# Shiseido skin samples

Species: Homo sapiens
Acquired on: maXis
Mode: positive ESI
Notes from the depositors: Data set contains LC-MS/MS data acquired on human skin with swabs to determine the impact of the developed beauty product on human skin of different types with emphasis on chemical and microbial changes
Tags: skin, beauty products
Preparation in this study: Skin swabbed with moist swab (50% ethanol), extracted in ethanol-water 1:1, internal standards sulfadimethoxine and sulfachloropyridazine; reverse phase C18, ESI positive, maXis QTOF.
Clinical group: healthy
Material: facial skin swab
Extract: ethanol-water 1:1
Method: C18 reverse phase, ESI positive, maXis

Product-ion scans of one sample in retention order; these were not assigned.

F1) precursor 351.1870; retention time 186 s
133.0502|100 177.0658|75 89.0350|51 166.0426|41 283.1007|29 327.1132|25 167.0476|25 188.0550|24 305.0724|19 237.0504|18 309.1070|15 153.0432|15 310.0125|14 256.0433|13 193.0139|13 283.0569|13 189.9936|13 199.0385|13 232.0691|13 287.0040|13 339.0852|13 314.8076|13 222.1242|12 247.0354|12 222.0937|12 235.0273|11 266.1076|11 328.0254|11 144.0377|11 221.0807|11 333.0959|11 312.3017|10 177.1117|10 87.0207|10 219.0660|10

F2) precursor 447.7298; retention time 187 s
349.0921|100 305.0775|84 217.0471|71 133.0514|63 261.0640|59 283.1018|57 153.0136|54 195.0719|43 89.0360|42 239.0859|41 173.0336|38 391.0930|33 151.0569|32 108.9997|32 445.0620|29 347.0784|28 241.0464|28 327.1146|28 435.1089|27 423.1101|26 233.0075|25 393.1028|24 204.0304|24 207.0005|22 251.0108|21 197.0281|20 177.0662|19 431.0894|19 277.0229|19 329.0764|19 182.0241|17 131.0365|16 125.0240|15 371.1309|14 321.0374|13 285.0579|12

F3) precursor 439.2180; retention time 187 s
261.0623|100 305.0790|95 217.0473|62 349.0877|47 133.0520|42 153.0136|42 108.9984|34 283.0977|28 87.0197|25 239.0858|25 89.0368|24 306.0833|22 173.0361|22 350.0983|21 295.0670|19 195.0702|19 393.1074|17 405.0854|17 339.0834|16 437.1176|16 391.1092|15 347.0836|15 431.0780|13 241.0461|13 317.0718|12 285.0556|10 329.0727|10 167.0263|10 171.0183|10 371.1281|10 229.0450|9 284.0837|9 327.1158|9 343.0445|9 340.0530|9 426.4108|9

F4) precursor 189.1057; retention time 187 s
125.0635|100 171.0556|43 143.0683|31 143.9568|23 152.9095|19 97.0762|17 85.0416|15 125.0224|14 109.0717|13 172.9548|12 170.9164|11 107.0517|11 146.0208|11 153.0519|11 152.9820|9 135.9061|7 143.1484|5

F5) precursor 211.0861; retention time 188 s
135.0805|100 149.0951|91 161.0083|88 197.9191|71 169.0394|70 167.0298|68 133.0637|65 192.9895|57 193.1106|57 95.0592|53 142.9420|53 175.0999|42 135.1729|23

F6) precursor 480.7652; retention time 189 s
349.0916|100 217.0478|93 261.0627|93 305.0765|78 393.1062|59 195.0718|56 108.9980|50 479.1237|49 133.0506|47 435.1107|42 153.0143|38 239.0862|35 437.1206|35 89.0349|33 151.0562|29 478.1164|28 173.0336|26 241.0448|26 350.0952|26 125.0249|25 361.0952|24 285.0551|22 306.0848|21 317.0736|21 283.0979|20 233.0115|19 417.1070|17 327.1190|17 328.0954|16 161.0397|16 329.0708|16 177.0629|16 303.0612|15 457.0852|14 197.0254|14 371.1331|14

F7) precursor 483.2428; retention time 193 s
217.1022|100 153.0551|68 349.1781|66 261.1315|56 437.2345|45 305.1572|39 481.2514|39 133.0842|36 89.0573|34 239.1485|34 475.2119|27 378.1526|27 393.2076|27 177.1117|26 347.1626|25 413.1899|25 391.2066|24 479.2587|22 151.1031|22 383.7126|22 328.2004|21 422.1594|20 131.0757|19 373.1831|19 467.8710|18 166.1175|17 461.2384|17 395.2181|17 392.7526|16 328.6785|15 438.3402|15 466.3175|14 429.2521|14 241.1019|14 99.0380|14 402.7420|14

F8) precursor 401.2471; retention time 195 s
89.0579|100 381.2034|76 395.2313|65 221.1090|56 221.1361|56 363.7331|50 277.1136|49 177.1116|48 133.0827|47 373.1038|44 383.2218|43 399.2135|41 218.1062|41 103.0379|39 316.1394|36 249.1075|35 378.9540|33 399.1637|33 165.0931|33 193.1205|33 395.7238|31 188.1066|31 135.1058|30 377.1704|30 272.1104|29 227.0669|28 278.0974|27 181.0454|26 125.1301|26 219.0282|26 273.1300|26 360.9301|25 393.2454|25 218.1568|22 340.8848|22

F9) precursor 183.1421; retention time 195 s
156.1376|100 100.0743|13 157.1429|13

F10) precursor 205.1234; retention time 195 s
178.1183|100 196.1278|27 167.0705|16 194.1017|14 170.9643|13 200.9337|13 187.0653|12 197.1295|12 179.1228|11 172.0820|9 135.0938|5

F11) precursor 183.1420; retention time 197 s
156.1376|100 157.1418|20 105.0311|14 104.0225|11 162.0981|10 100.0776|10 141.9626|9 177.9856|9 159.9796|8

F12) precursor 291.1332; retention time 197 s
218.0949|100 126.0643|87 278.0757|87 220.9922|84 271.9948|81 143.1012|80 289.1750|75 216.0302|69 150.1248|61 181.0504|54 273.0075|53 277.1077|50 217.1283|50 207.0516|47 233.0760|41 228.1661|39 208.0655|36 187.0181|32 251.0734|28 283.2008|24 249.1291|20 111.0771|15 148.1454|15 247.8442|14 161.1107|9

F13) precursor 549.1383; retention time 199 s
261.1297|100 393.2065|90 305.1550|88 523.2742|86 285.1279|56 458.2181|51 435.2171|47 349.1834|47 479.2528|42 195.1239|41 466.2073|41 125.0611|37 388.2488|34 243.0618|31 305.0543|31 328.1676|31 137.0610|30 429.1977|29 444.3289|29 382.3512|29 391.1992|28 345.1761|27 429.2315|26 330.1706|26 351.1917|25 419.2354|25 338.0574|25 541.2042|25 546.1481|25 183.0617|23 251.0946|23 133.0854|23 529.1860|23 240.0879|23 540.1722|23 459.0703|22

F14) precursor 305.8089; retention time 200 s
277.0917|100 233.0715|96 133.0854|71 251.0747|71 218.1007|40 252.1143|37 262.1259|35 148.0555|35 284.1436|33 196.0859|31 203.0576|31 258.9903|31 240.1135|29 219.1011|28 145.0204|24 183.0862|23 157.0127|22 303.1008|22 293.1483|22 253.9697|22 207.0584|21 249.1207|20 259.0812|20 263.9994|19 281.9099|18 304.1900|18 171.0322|18

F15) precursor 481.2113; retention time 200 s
458.2258|100 447.2339|66 458.7281|63 233.0676|54 277.0946|46 251.0828|28 436.2137|26 459.2260|24 447.7337|23 218.0976|19 207.0534|16 414.1984|16 392.1841|15 225.0665|14 414.7009|14 278.1106|12 450.2480|12 152.0572|11 89.0586|11 449.7460|11 151.0419|10 262.1287|9 259.0848|9 177.1171|9 437.2156|9 448.2432|9 303.1055|9 436.7092|9 296.1114|8 393.2122|8 405.1884|8 284.1499|8 133.0860|7 302.1266|7 460.7222|7 327.1960|7

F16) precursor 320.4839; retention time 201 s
233.0688|100 218.0956|70 277.0951|66 240.1127|50 174.0697|47 207.0527|39 262.1259|38 251.0800|36 89.0590|31 196.0892|31 293.1428|27 249.1192|23 241.1130|20 189.0422|18 133.0844|16 295.1017|15 152.0606|14 219.1142|13 215.0600|13 271.1308|12 306.1447|10 242.1121|10

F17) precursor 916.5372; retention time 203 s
133.0855|100 677.9634|65 790.0005|52 265.1639|52 250.9121|43 131.0688|42 565.9517|41 483.2493|37 273.0713|33 321.9275|32 134.0854|32 506.2285|31 913.2359|31 488.4540|30 759.1063|30 523.9462|29 899.5630|29 914.9409|28 277.9210|25 336.1017|24 177.1073|24 467.3209|24 535.5414|24 574.9736|24 900.5956|24 802.2252|24 175.0887|23 548.3907|23 667.4998|23 576.9334|22 643.4979|22 832.8429|22 555.0410|22 675.9648|22 670.5167|22 914.3467|21

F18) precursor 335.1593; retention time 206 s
333.0631|100 277.0918|30 133.0856|23 271.1301|19 189.0461|16 251.0861|15 262.1254|13 218.0951|12 174.0714|10 321.1325|10 163.0287|10 333.1674|8 143.0620|7 109.0994|6 209.0823|6 225.1084|6 89.0546|6 261.8314|6 152.0599|6 315.1585|6 134.9745|6 147.0396|5 280.0893|5 227.0967|5 205.0927|5 242.1089|5 278.1069|5 249.0554|5 306.1558|5 179.1766|5 233.0687|5 149.0380|5

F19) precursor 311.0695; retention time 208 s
156.0138|100 156.0764|66 108.0435|60 218.0210|26 124.0201|21 155.0708|20 86.0957|19 98.0551|19 237.0290|18 291.0431|17 139.1111|17 183.0986|17 223.9234|17 245.1155|16 194.9026|15 121.0637|15 230.0787|15 309.1711|13 275.1740|12 290.8934|12 293.0672|11 308.8995|11 290.0150|8 156.8040|4

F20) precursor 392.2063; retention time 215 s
133.0852|100 177.1118|75 89.0586|74 221.1380|16 102.0651|15 155.0980|13 277.0928|12 283.1729|12 199.1259|11 146.0918|10 164.1028|9 233.0700|9 178.1127|7 175.0961|7 251.0797|7 327.2010|6 166.0897|6 188.1017|6 189.0432|6 239.1501|6 243.1484|5 107.0682|5 111.0725|5 196.0875|5 309.1919|5 379.1960|5 219.1297|5 131.0694|4

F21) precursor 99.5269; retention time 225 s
97.0270|100 79.0194|94 88.0203|87 87.9909|56 88.0614|26

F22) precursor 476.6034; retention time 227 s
133.0847|100 177.1102|97 89.0566|94 281.1507|49 107.0878|35 338.9872|29 221.1356|28 146.0927|26 102.0658|25 151.0710|25 321.1009|25 327.2072|24 447.5010|24 317.1290|22 305.1338|22 317.0976|22 254.1479|22 313.1026|21 426.2343|21 188.1014|20 283.1684|19 173.1289|19 417.1510|19 453.1542|19 124.0827|19 243.0176|18 333.9878|18 424.3715|18 473.9101|18 375.3168|17 475.0848|17 353.1241|16 253.1050|16 448.6565|16 187.1045|16 329.1419|16

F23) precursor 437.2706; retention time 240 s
435.2759|100 435.2316|91 225.1071|54 399.8540|51 435.2036|48 211.1006|46 167.1081|41 388.8591|41 353.1371|41 344.9744|37 228.1273|36 353.6807|36 204.1136|33 264.0128|32 409.4889|32 416.1284|31 434.7657|31 421.2372|31 417.2338|30 321.1650|30 338.1580|29 397.0945|28 349.1905|27 243.1288|27 371.2997|27 163.0716|26 224.1263|26 325.1407|25 167.0641|23 277.8599|23 184.0708|23 227.9189|16 382.8647|16 210.0831|16 418.1571|12 277.1646|12

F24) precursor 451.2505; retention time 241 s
449.2485|100 449.2039|96 335.1817|76 309.1669|72 393.2180|46 265.1572|44 402.0704|42 411.1049|40 263.1669|38 333.1638|38 209.0581|37 252.8610|36 388.8982|36 117.0910|35 177.1105|33 336.1877|33 277.1090|31 161.0903|31 207.0566|31 317.8193|30 193.0614|30 293.1750|30 406.9883|30 133.0841|30 357.1818|30 269.1375|29 350.1965|28 267.2087|28 251.1453|27 225.1040|27 312.8406|27 175.0929|26 427.1452|26 400.1809|25 413.2550|25 220.8983|24

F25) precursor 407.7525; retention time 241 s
103.0734|100 175.0867|78 231.1011|66 133.0835|65 405.2159|64 153.0894|62 265.1557|60 295.0901|58 177.1125|55 169.0139|54 403.2177|53 388.9111|51 238.1390|50 205.1398|49 335.2291|49 368.8707|47 89.0625|46 246.1117|46 233.0730|45 249.1661|45 294.2079|45 389.2341|45 297.1131|43 350.8628|42 147.1007|41 272.9100|41 303.9877|40 352.8740|39 286.0371|37 235.0946|37 405.1722|34 347.0193|32 249.0472|30 286.7065|30

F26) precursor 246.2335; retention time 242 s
124.0832|100 171.0300|78 228.2315|62 236.1180|59 215.0215|51 184.2086|39 238.0789|16

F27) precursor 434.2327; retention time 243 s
306.1507|100 233.0733|82 188.1000|77 416.2541|73 209.1237|71 402.6670|71 151.0693|70 320.0208|69 121.0629|65 320.1653|65 245.1414|63 377.1012|63 415.6893|62 249.1785|61 357.8581|61 103.0769|60 254.0929|59 237.0694|56 89.0580|54 303.1870|53 431.2366|53 305.1041|51 372.1083|51 219.0971|45 353.2138|45 367.1358|44 93.0700|43 351.8301|42 396.2350|42 204.1700|40 373.8836|40 397.3535|40 432.2474|39

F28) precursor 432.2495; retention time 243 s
89.0587|100 195.1096|78 207.0552|73 262.1376|71 133.0852|69 191.1241|69 180.1037|65 173.0921|63 372.8792|58 218.0962|56 133.0661|55 245.1317|54 370.3730|53 234.0733|50 251.0825|50 103.0732|50 177.1151|48 315.1595|48 219.1028|48 333.2156|48 281.0306|47 362.9008|47 304.3239|46 348.1565|46 147.1020|45 416.1271|44 361.2422|43 165.0728|43 430.2286|43 316.8423|42 427.2584|41 403.2177|40 105.0683|39 308.9095|39 214.0102|38 249.1245|38

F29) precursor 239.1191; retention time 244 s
163.0790|100 164.0804|49 202.0618|31 105.0314|27 222.0794|22 239.1193|18 227.1180|17 231.9282|16 237.1516|16 100.9390|5

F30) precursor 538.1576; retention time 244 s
177.1109|100 535.3314|59 189.0425|48 133.0852|46 526.0744|45 514.6719|40 89.0597|39 235.0988|30 238.0169|25 277.1021|25 295.0906|25 218.0967|24 294.1445|24 350.1628|24 185.0714|23 419.2507|23 181.0520|23 459.1263|22 519.2612|22 525.5383|22 192.0793|22 524.6807|22 159.1014|21 388.1600|21 359.9332|21 163.0712|20 375.2555|20 137.0586|20 353.2111|20 450.2323|20 166.0926|20 349.0488|20 378.1121|20 164.0779|19 179.0853|19 487.0492|19
